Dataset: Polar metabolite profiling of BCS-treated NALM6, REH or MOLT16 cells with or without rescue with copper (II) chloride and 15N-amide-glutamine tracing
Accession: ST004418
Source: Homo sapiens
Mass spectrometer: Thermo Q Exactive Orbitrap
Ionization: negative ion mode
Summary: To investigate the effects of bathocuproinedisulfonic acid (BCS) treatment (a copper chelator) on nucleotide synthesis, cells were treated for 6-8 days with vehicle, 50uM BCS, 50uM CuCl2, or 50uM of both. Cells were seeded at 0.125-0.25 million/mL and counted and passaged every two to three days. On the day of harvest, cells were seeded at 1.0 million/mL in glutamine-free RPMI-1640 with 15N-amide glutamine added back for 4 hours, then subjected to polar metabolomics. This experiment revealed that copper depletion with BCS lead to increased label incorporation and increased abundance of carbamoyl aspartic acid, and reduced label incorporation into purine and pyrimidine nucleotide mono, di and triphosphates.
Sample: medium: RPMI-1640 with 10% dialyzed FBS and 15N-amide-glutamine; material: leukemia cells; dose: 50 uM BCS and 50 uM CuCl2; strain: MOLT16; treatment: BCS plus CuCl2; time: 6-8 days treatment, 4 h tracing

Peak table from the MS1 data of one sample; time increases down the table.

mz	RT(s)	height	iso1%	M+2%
457.025	711	1.9e5	11	-
165.051	711	1.8e5	-	-
439.022	711	1.7e5	-	-
308.073	711	1.6e5	-	-
424.055	712	2.2e6	-	-
423.058	712	6.1e5	-	-
336.058	712	8.0e5	-	-
617.154	712	6.5e5	23	10
338.967	712	2.2e5	-	-
191.038	712	2.0e5	-	-
173.027	712	1.8e5	-	-
651.077	712	1.5e5	36	-
304.997	713	1.8e6	8	-
304.000	713	4.5e5	-	-
201.053	714	8.2e5	-	-
242.032	714	6.4e5	-	-
99.009	714	6.3e5	-	-
235.028	714	6.0e5	-	-
340.982	714	5.0e5	12	-
305.063	714	4.6e5	16	-
88.985	714	4.6e5	-	-
233.012	714	4.4e5	-	-
245.012	714	3.7e5	-	-
161.028	714	3.1e5	-	-
88.966	714	2.9e5	-	-
277.018	714	2.8e5	-	-
234.031	714	1.6e5	-	-
263.022	715	7.1e5	-	-
221.945	715	2.2e5	-	-
324.058	715	1.7e5	-	-
133.016	715	1.4e6	-	-
128.970	715	8.3e5	15	15
322.972	715	7.1e5	-	-
418.960	715	5.2e5	14	-
376.895	715	2.0e5	-	-
269.015	715	1.8e5	-	-
531.033	715	1.8e5	17	-
364.053	716	2.4e6	17	3
259.008	716	1.6e5	-	-
262.026	716	1.5e5	-	-
148.956	717	2.4e6	-	-
132.997	717	5.1e5	-	-
154.949	717	3.3e5	-	-
202.943	717	3.2e5	-	-
222.937	717	2.8e5	-	-
200.954	717	2.7e5	-	-
410.991	717	2.6e5	24	-
289.002	717	2.5e5	-	-
226.933	717	1.9e5	-	-
588.077	717	1.8e5	18	-
144.947	717	1.6e5	-	-
132.000	717	1.6e5	-	-
322.983	717	1.5e5	-	-
292.068	718	4.7e5	-	-
321.008	718	5.8e5	14	-
204.981	718	4.1e5	-	-
299.917	718	3.4e5	19	-
265.021	718	3.2e5	-	-
304.012	718	3.0e5	-	-
273.007	718	2.8e5	-	-
300.914	718	2.6e5	-	-
320.992	718	2.4e5	21	-
166.976	718	2.1e5	-	-
155.037	718	1.5e5	-	-
290.949	720	5.7e5	-	-
88.986	720	4.8e5	-	-
200.966	720	4.5e5	-	-
209.977	720	2.7e5	-	-
221.939	720	2.7e5	-	-
270.940	720	2.4e5	-	-
215.057	720	2.4e5	-	-
319.985	720	2.1e5	-	-
88.992	720	2.0e5	-	-
210.973	721	1.0e6	-	-
296.027	721	9.2e5	13	-
87.009	721	9.0e5	-	-
278.016	721	7.8e5	11	-
88.991	721	4.0e5	-	-
156.014	721	2.5e5	-	-
309.047	721	2.4e5	-	-
322.023	721	1.7e5	-	-
134.049	721	1.6e5	-	-
281.016	721	1.6e5	-	-
110.972	723	4.9e5	-	-
261.073	723	1.9e5	-	-
312.943	723	1.7e5	-	-
288.950	724	1.0e6	-	-
432.986	724	1.5e5	-	-
270.992	724	1.5e5	-	-
287.954	724	2.9e5	-	-
113.026	724	2.1e5	-	-
366.928	724	1.8e5	10	-
112.990	726	2.3e5	-	-
72.993	726	2.3e5	-	-
203.021	726	2.0e5	-	-
390.983	729	6.3e5	16	11
408.048	729	2.7e5	-	-
594.927	729	2.4e5	40	24
118.944	729	2.2e5	-	-
272.042	729	2.1e5	-	-
320.063	730	6.6e5	-	-
304.983	730	1.5e5	-	-
96.960	730	1.8e6	-	-
409.044	730	8.7e5	-	-
235.010	730	8.7e5	8	-
252.961	730	1.5e5	-	-
392.905	731	2.0e5	12	-
231.016	732	3.6e5	-	-
402.996	732	3.4e5	-	-
389.986	732	1.8e5	-	-
251.963	733	9.0e5	22	-
391.034	733	2.6e5	-	-
142.016	733	3.2e5	-	-
112.990	733	2.1e5	-	-
137.037	733	1.6e5	-	-
504.931	735	1.5e6	33	19
87.009	735	8.1e5	-	-
186.006	735	7.2e5	-	-
442.018	735	2.7e5	-	-
318.047	735	2.7e5	-	-
174.042	735	2.2e5	-	-
316.032	736	2.2e5	-	-
177.005	736	1.8e5	-	-
305.063	737	2.6e5	-	-
198.005	738	2.1e6	-	-
124.018	738	4.8e5	-	-
365.037	738	4.3e5	16	-
125.026	738	3.2e5	-	-
244.047	739	5.1e5	-	-
123.011	739	3.4e5	-	-
219.176	739	2.6e5	-	-
294.994	739	1.8e5	-	-
338.990	742	1.9e6	8	2
111.011	744	1.6e6	7	-
147.032	744	1.4e6	-	-
101.025	744	9.3e5	-	-
310.989	744	6.9e5	7	2
360.972	744	1.6e5	-	-
604.072	745	2.1e5	24	-
112.990	745	2.0e5	-	-
309.993	745	1.7e5	-	-
426.071	747	3.0e5	-	-
388.967	747	3.0e5	22	-
395.083	747	1.5e5	-	-
201.042	748	2.1e5	-	-
251.471	750	7.6e5	23	-
481.978	751	1.3e6	17	3
110.993	751	5.3e5	-	-
333.047	751	2.2e5	18	-
219.016	751	1.9e5	-	-
431.048	751	1.5e5	-	-
503.947	753	4.8e5	45	19
449.059	753	2.1e5	-	-
369.000	753	1.6e5	-	-
336.067	753	1.6e5	-	-
363.039	754	5.1e5	14	-
382.064	754	5.1e5	-	-
247.010	754	4.5e5	-	-
421.064	754	3.4e5	-	-
274.058	755	2.9e5	-	-
110.993	756	1.3e6	-	-
229.977	756	3.3e5	-	-
381.049	757	1.7e6	-	-
335.063	757	1.2e6	-	-
140.037	757	2.9e5	-	-
184.027	757	2.1e5	-	-
246.026	757	1.5e5	-	-
87.009	759	6.7e5	-	-
197.975	759	4.3e5	-	-
337.042	759	4.1e5	-	-
380.053	759	3.9e5	-	-
360.058	759	3.1e5	14	-
166.016	759	2.8e5	-	-
359.027	759	2.6e5	-	-
154.049	759	2.2e5	-	-
382.053	759	2.1e5	-	-
202.037	759	1.9e5	-	-
185.988	759	1.8e5	-	-
197.913	760	9.3e5	-	-
154.986	760	3.8e5	-	-
390.069	760	3.7e5	11	-
156.003	760	2.8e5	-	-
330.048	762	2.0e5	-	-
197.978	762	1.9e6	-	-
151.995	762	1.1e6	-	-
197.974	762	6.7e5	-	-
153.947	762	2.8e5	-	-
125.008	762	2.8e5	-	-
156.997	762	2.4e5	-	-
167.990	762	2.3e5	-	-
154.006	762	2.2e5	-	-
154.995	762	2.0e5	-	-
259.962	762	1.9e5	-	-
235.943	762	1.8e5	-	-
352.053	762	1.7e5	-	-
111.996	762	1.6e5	-	-
135.988	763	8.8e5	-	-
136.996	763	8.8e5	-	-
108.994	763	4.4e5	-	-
197.969	763	3.3e5	-	-
